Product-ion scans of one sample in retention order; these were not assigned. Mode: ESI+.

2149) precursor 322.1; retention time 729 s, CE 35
peak_mz     abundance %
=======================
193.1       100
176.1       12
194.1       7
304.2       6
158.0       5
233.1       4
175.1       2

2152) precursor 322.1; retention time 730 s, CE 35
peak_mz     abundance %
=======================
193.0       100
176.0       10
194.0       8
233.2       5
304.1       5
158.1       4
175.0       2

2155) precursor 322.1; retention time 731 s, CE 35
peak_mz     abundance %
=======================
193.0       100
176.1       11
194.0       7
158.0       6
304.1       6
233.0       4
175.1       3

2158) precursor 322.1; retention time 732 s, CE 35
peak_mz     abundance %
=======================
193.1       100
176.0       12
304.1       6
194.1       6
233.1       6
158.0       4
175.0       2

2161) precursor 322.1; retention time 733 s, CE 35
peak_mz     abundance %
=======================
193.0       100
176.1       12
194.0       8
304.1       6
158.1       6
233.1       4
175.1       2

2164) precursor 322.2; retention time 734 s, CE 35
peak_mz     abundance %
=======================
193.1       100
176.0       12
194.2       7
304.1       6
158.0       6
233.0       4

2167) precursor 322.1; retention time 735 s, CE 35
peak_mz     abundance %
=======================
193.1       100
176.1       12
194.1       8
304.1       6
158.1       6
233.0       5
175.2       3

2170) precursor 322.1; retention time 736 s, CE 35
peak_mz     abundance %
=======================
193.1       100
176.1       11
194.2       7
304.2       6
158.0       6
233.1       4
175.2       4

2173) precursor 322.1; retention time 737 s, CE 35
peak_mz     abundance %
=======================
193.0       100
176.1       11
194.2       6
304.1       6
158.0       5
233.1       4
175.2       3

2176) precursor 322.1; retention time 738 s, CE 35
peak_mz     abundance %
=======================
193.1       100
176.1       11
194.2       7
304.1       6
158.0       5
233.1       5

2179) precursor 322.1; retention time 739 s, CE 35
peak_mz     abundance %
=======================
193.1       100
176.1       11
304.1       6
194.2       6
158.1       5
233.0       5
175.0       3

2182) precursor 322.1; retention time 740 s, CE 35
peak_mz     abundance %
=======================
193.0       100
176.0       10
194.1       7
304.1       5
158.1       5
233.1       4
175.1       3

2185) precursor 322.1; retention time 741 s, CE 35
peak_mz     abundance %
=======================
193.1       100
176.0       11
194.2       8
304.1       6
158.0       5
233.1       5
175.0       2

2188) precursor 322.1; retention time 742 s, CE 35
peak_mz     abundance %
=======================
193.0       100
176.1       12
194.1       7
304.2       6
158.0       5
233.1       5
175.0       2

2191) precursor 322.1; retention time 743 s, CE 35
peak_mz     abundance %
=======================
193.0       100
176.1       11
194.0       8
158.0       5
304.1       4
233.0       3
175.1       3

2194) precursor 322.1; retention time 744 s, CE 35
peak_mz     abundance %
=======================
193.1       100
176.0       12
194.2       7
304.1       7
158.0       6
233.2       4
175.1       3

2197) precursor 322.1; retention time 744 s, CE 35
peak_mz     abundance %
=======================
193.0       100
176.1       10
194.0       6
304.1       6
158.1       5
233.0       5
175.1       3

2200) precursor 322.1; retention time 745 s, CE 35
peak_mz     abundance %
=======================
193.1       100
176.0       10
194.2       6
304.2       6
158.0       5
233.1       4
175.0       2

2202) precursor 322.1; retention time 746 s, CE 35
peak_mz     abundance %
=======================
193.0       100
176.1       11
194.1       7
304.2       5
158.1       5
233.1       3
175.1       3

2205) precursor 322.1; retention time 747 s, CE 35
peak_mz     abundance %
=======================
193.0       100
176.2       10
194.1       8
158.0       6
304.2       5
233.1       5
175.2       3

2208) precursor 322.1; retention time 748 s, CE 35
peak_mz     abundance %
=======================
193.1       100
176.0       11
194.2       6
304.1       5
158.1       5
233.0       4
175.1       3

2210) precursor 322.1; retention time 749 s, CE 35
peak_mz     abundance %
=======================
193.1       100
176.0       12
194.2       6
158.1       6
304.1       5
233.1       3
175.1       3

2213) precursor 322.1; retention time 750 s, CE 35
peak_mz     abundance %
=======================
193.1       100
176.0       12
194.1       7
304.1       6
158.0       5
233.1       4

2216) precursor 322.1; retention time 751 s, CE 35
peak_mz     abundance %
=======================
193.0       100
176.0       10
194.2       7
304.1       5
158.0       5
233.0       4
175.1       2

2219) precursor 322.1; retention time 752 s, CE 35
peak_mz     abundance %
=======================
193.0       100
176.0       11
194.1       8
304.1       6
158.1       6
233.1       4
175.1       2

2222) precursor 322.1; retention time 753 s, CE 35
peak_mz     abundance %
=======================
193.1       100
176.0       9
194.2       7
304.2       6
158.0       5
233.2       4
175.1       3

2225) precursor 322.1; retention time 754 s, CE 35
peak_mz     abundance %
=======================
193.0       100
176.1       11
194.0       8
158.1       6
304.2       6
233.1       4
175.1       2

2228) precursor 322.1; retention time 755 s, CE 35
peak_mz     abundance %
=======================
193.1       100
176.0       12
194.1       7
304.1       6
158.0       5
233.0       3

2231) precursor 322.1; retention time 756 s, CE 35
peak_mz     abundance %
=======================
193.0       100
176.1       11
194.1       7
158.1       6
304.2       6
233.1       4

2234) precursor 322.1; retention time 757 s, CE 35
peak_mz     abundance %
=======================
193.1       100
176.0       11
194.2       7
304.2       5
158.0       5
233.1       4
175.1       2

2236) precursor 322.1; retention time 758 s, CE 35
peak_mz     abundance %
=======================
193.1       100
176.1       11
194.1       9
158.0       5
304.1       5
233.0       4
175.1       3

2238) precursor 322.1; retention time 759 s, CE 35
peak_mz     abundance %
=======================
193.0       100
176.1       11
194.0       6
304.1       5
158.0       4
233.1       4
175.1       3

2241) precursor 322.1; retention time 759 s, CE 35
peak_mz     abundance %
=======================
193.0       100
176.0       11
194.0       8
158.1       6
304.1       6
233.0       4
175.1       3

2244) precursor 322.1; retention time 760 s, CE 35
peak_mz     abundance %
=======================
193.0       100
176.0       12
304.1       7
194.2       6
158.0       6
233.1       4
175.0       3

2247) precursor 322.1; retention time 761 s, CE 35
peak_mz     abundance %
=======================
193.1       100
176.0       11
194.1       7
304.1       6
158.0       5
233.0       4
175.1       3

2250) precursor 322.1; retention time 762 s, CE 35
peak_mz     abundance %
=======================
193.0       100
176.1       10
194.1       7
304.1       6
158.0       5
233.0       5
175.1       3

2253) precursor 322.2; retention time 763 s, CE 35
peak_mz     abundance %
=======================
193.1       100
176.0       10
194.1       7
304.2       6
158.0       6
233.2       5
175.1       3

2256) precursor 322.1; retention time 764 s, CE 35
peak_mz     abundance %
=======================
193.1       100
176.0       10
194.2       7
158.0       6
304.1       5
233.1       4

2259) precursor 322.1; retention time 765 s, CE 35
peak_mz     abundance %
=======================
193.0       100
176.1       10
194.0       6
158.1       5
233.1       5
304.1       5
175.1       3

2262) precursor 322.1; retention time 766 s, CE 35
peak_mz     abundance %
=======================
193.1       100
176.1       11
194.1       8
304.2       6
158.0       4
233.1       4
175.2       3

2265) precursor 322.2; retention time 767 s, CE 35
peak_mz     abundance %
=======================
193.1       100
176.1       11
194.2       8
158.1       6
304.1       6
233.2       5
175.1       4

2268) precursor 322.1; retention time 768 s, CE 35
peak_mz     abundance %
=======================
193.0       100
176.0       11
194.1       8
158.1       6
304.2       5
233.1       5
175.1       3

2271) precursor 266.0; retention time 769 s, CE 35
peak_mz     abundance %
=======================
249.0       100

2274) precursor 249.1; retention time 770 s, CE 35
peak_mz     abundance %
=======================
173.0       100
115.0       32
117.1       12
175.0       7
231.0       7
101.0       6
174.0       4

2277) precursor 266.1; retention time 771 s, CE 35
peak_mz     abundance %
=======================
249.0       100

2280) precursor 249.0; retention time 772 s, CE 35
peak_mz     abundance %
=======================
173.0       100
115.1       31
116.9       13
175.0       7
231.0       6
101.1       6
114.5       3
174.1       2

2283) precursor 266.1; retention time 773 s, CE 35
peak_mz     abundance %
=======================
249.1       100

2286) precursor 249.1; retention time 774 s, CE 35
peak_mz     abundance %
=======================
173.0       100
115.1       32
117.2       9
231.0       6
175.0       6
101.0       5
174.0       3
116.5       3
133.0       2

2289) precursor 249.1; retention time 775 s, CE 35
peak_mz     abundance %
=======================
173.0       100
115.1       35
117.1       11
175.1       7
231.0       7
101.0       6
174.2       3

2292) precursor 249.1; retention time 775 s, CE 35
peak_mz     abundance %
=======================
173.0       100
115.1       36
117.0       16
175.0       8
101.1       6
231.1       5
174.0       4

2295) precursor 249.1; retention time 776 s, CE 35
peak_mz     abundance %
=======================
173.0       100
115.0       35
117.1       11
175.1       7
101.1       6
174.0       5
231.1       5

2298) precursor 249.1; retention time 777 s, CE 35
peak_mz     abundance %
=======================
173.0       100
115.1       32
117.0       12
175.1       7
231.0       5
101.1       4
174.1       3

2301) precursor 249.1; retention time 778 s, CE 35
peak_mz     abundance %
=======================
173.0       100
115.0       30
117.1       10
175.0       7
101.1       5
231.1       5
174.2       3

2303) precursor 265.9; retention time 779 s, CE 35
peak_mz     abundance %
=======================
249.1       100
190.4       10
191.1       6
132.1       3

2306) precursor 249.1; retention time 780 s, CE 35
peak_mz     abundance %
=======================
173.0       100
115.0       29
117.0       12
101.1       6
175.0       6
231.1       5
174.1       3

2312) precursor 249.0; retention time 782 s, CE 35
peak_mz     abundance %
=======================
173.0       100
115.0       32
117.0       11
175.2       7
101.0       6
231.0       6
174.2       3
116.2       2

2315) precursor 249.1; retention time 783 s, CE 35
peak_mz     abundance %
=======================
173.0       100
115.1       26
117.0       10
101.0       7
174.2       6
175.1       5
231.1       4
114.5       2

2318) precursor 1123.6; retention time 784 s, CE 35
peak_mz     abundance %
=======================
1065.6      100
1066.6      63
1105.7      21
1067.7      19
1106.6      15
994.5       7
1107.6      7
995.6       5
1095.7      4
1037.7      3
1096.7      2
863.5       2
864.6       2

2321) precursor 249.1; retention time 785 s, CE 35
peak_mz     abundance %
=======================
173.0       100
114.9       30
117.1       12
175.0       8
101.0       6
174.0       6
231.2       5

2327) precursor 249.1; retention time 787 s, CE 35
peak_mz     abundance %
=======================
173.0       100
115.1       34
117.1       12
101.1       7
175.0       7
231.1       4
174.2       3

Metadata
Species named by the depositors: Lotus japonicus
Acquired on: LTQ-FT (Thermo Fisher Scientific)
Sample: organism: Lotus japonicus; ecotype: MG-20; tissue: leaf
Dataset: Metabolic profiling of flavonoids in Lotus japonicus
